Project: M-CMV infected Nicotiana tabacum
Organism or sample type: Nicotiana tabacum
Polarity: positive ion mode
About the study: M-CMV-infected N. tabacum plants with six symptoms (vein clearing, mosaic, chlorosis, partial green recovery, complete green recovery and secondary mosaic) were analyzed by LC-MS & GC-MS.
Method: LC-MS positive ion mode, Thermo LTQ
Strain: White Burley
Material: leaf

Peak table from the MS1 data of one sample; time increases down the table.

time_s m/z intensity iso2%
234 479.4 5.6e4 17
234 473.6 2.0e4 -
235 474.1 4.1e4 -
235 395.4 3.9e4 -
235 373.3 2.8e4 -
235 478.6 2.3e4 -
235 372.5 1.6e4 -
235 456.6 1.5e4 -
235 476.5 4.2e4 -
235 477.5 3.1e4 -
235 778.5 2.7e4 -
235 250.2 2.0e4 -
236 233.2 4.4e4 -
236 293.4 3.3e4 -
236 468.2 2.9e4 -
236 193.2 2.6e4 -
236 90.1 2.1e4 -
236 470.4 1.6e4 -
236 518.8 1.5e4 -
236 475.6 1.5e4 -
236 467.5 2.1e4 -
236 754.7 1.6e4 -
236 805.5 1.4e4 -
236 541.2 1.1e4 -
236 405.3 1.0e4 -
237 319.2 5.6e4 -
237 362.2 2.0e4 -
237 341.3 1.6e4 -
237 363.3 1.5e4 -
237 455.5 1.2e4 -
237 519.3 1.2e4 -
237 471.5 1.1e4 -
237 451.2 2.2e4 -
237 318.4 1.9e4 -
237 338.4 1.0e4 -
237 357.3 2.2e4 -
237 340.4 1.2e4 -
237 367.3 1.2e4 -
237 334.3 1.1e4 -
237 352.2 1.1e4 -
238 189.1 5.9e4 -
238 355.3 3.4e4 -
238 356.3 3.2e4 -
238 333.3 2.3e4 -
238 452.2 1.5e4 -
238 351.2 1.5e4 -
238 952.6 1.4e4 -
238 317.2 1.3e4 -
238 482.7 1.1e4 -
238 311.2 1.1e4 -
238 238.1 2.1e4 -
238 839.5 1.1e4 -
238 489.7 1.1e4 -
239 489.3 1.4e4 -
239 218.1 2.7e4 -
239 320.1 4.4e4 -
239 401.2 1.0e4 -
240 303.4 4.3e4 -
240 604.2 2.9e4 -
240 603.0 2.9e4 -
240 602.1 1.5e4 -
240 441.3 1.0e4 -
240 387.3 1.0e4 -
240 323.4 2.5e4 -
240 242.1 2.2e4 -
240 318.2 2.2e4 -
240 624.4 2.1e4 -
240 262.2 1.6e4 -
240 290.1 1.5e4 -
240 299.3 1.4e4 -
240 322.2 1.3e4 -
241 173.1 6.2e4 -
241 264.2 5.6e4 -
241 221.4 3.9e4 -
241 92.1 1.4e4 -
241 839.9 2.9e4 -
241 805.5 2.5e4 -
241 223.1 2.4e4 -
242 381.4 1.9e4 -
242 366.3 1.3e4 -
242 224.2 4.1e4 -
242 225.2 3.8e4 -
242 282.1 3.8e4 -
242 308.2 3.5e4 -
242 346.2 2.4e4 -
242 247.2 2.2e4 -
242 422.4 1.6e4 -
243 313.3 1.3e4 -
243 334.2 1.1e4 -
243 380.3 1.1e4 -
243 454.5 3.0e4 -
243 413.5 1.9e4 -
243 524.5 1.3e4 -
243 230.2 1.3e4 -
243 526.4 1.3e4 -
243 475.9 1.2e4 -
243 459.2 5.7e4 -
243 251.2 3.9e4 -
243 481.4 3.4e4 -
243 826.2 1.5e4 -
243 476.3 1.4e4 -
243 243.2 1.3e4 -
243 533.5 1.3e4 -
243 419.5 1.1e4 -
243 347.3 1.0e4 -
244 700.3 3.4e4 -
244 805.5 3.3e4 -
244 876.4 2.3e4 28
244 804.7 2.2e4 -
244 373.3 1.6e4 -
244 368.3 1.5e4 -
244 627.5 1.4e4 -
244 699.5 1.3e4 -
244 867.3 1.2e4 -
244 441.4 1.2e4 -
244 879.3 1.1e4 -
244 861.5 1.1e4 -
244 192.1 1.5e4 -
244 875.9 1.3e4 -
244 867.6 1.2e4 -
246 790.7 4.9e4 16
246 308.2 3.2e4 -
246 392.2 1.6e4 -
246 294.3 1.6e4 -
246 283.3 1.2e4 -
246 235.1 2.5e4 -
247 968.7 2.8e4 -
247 354.2 1.7e4 -
247 840.4 1.7e4 -
247 359.3 1.1e4 -
247 249.2 3.3e4 -
247 268.2 2.4e4 -
247 874.3 2.2e4 -
247 269.2 1.7e4 -
247 469.4 1.5e4 -
247 273.3 1.3e4 -
247 447.3 1.3e4 -
247 267.3 1.0e4 -
248 292.3 2.2e4 -
248 457.5 2.1e4 -
248 528.2 2.0e4 21
248 298.2 1.5e4 -
248 459.5 1.1e4 -
248 511.1 1.1e4 -
248 191.2 4.5e4 -
248 124.0 3.4e4 -
248 454.5 3.0e4 -
248 515.5 1.1e4 -
249 276.2 1.2e4 -
250 593.2 3.6e4 19
250 532.2 2.5e4 -
250 821.8 1.8e4 -
250 330.3 1.4e4 -
250 521.0 1.3e4 -
251 752.1 5.9e4 21
251 305.3 5.5e4 -
251 520.1 5.0e4 -
251 294.2 4.5e4 -
251 525.5 4.4e4 14
251 969.3 4.2e4 -
251 757.6 4.1e4 21
251 216.2 3.8e4 -
251 547.5 3.6e4 -
251 531.3 3.5e4 -
251 389.4 2.5e4 -
251 827.5 1.9e4 -
251 295.2 1.7e4 -
251 411.4 1.5e4 -
251 584.2 1.2e4 -
251 992.7 1.1e4 -
251 575.4 1.1e4 -
251 805.4 5.0e4 -
251 241.2 3.5e4 -
251 483.1 2.5e4 -
251 238.3 1.8e4 -
251 299.3 1.7e4 -
251 412.4 1.5e4 -
251 242.2 1.3e4 -
251 796.7 1.1e4 -
252 353.3 3.2e4 -
252 606.2 2.9e4 -
252 611.4 2.1e4 -
252 749.6 1.3e4 -
252 484.2 1.3e4 -
252 373.3 1.7e4 -
252 92.1 1.5e4 -
252 329.3 1.3e4 -
252 300.3 1.1e4 -
252 369.3 1.1e4 -
253 207.2 4.0e4 -
253 402.2 3.7e4 -
253 837.4 2.4e4 -
253 750.5 1.4e4 -
253 218.1 2.7e4 -
253 536.2 1.5e4 -
253 837.1 2.2e4 -
253 193.2 2.0e4 -
253 254.2 1.8e4 -
253 226.1 1.7e4 -
253 478.6 1.6e4 -
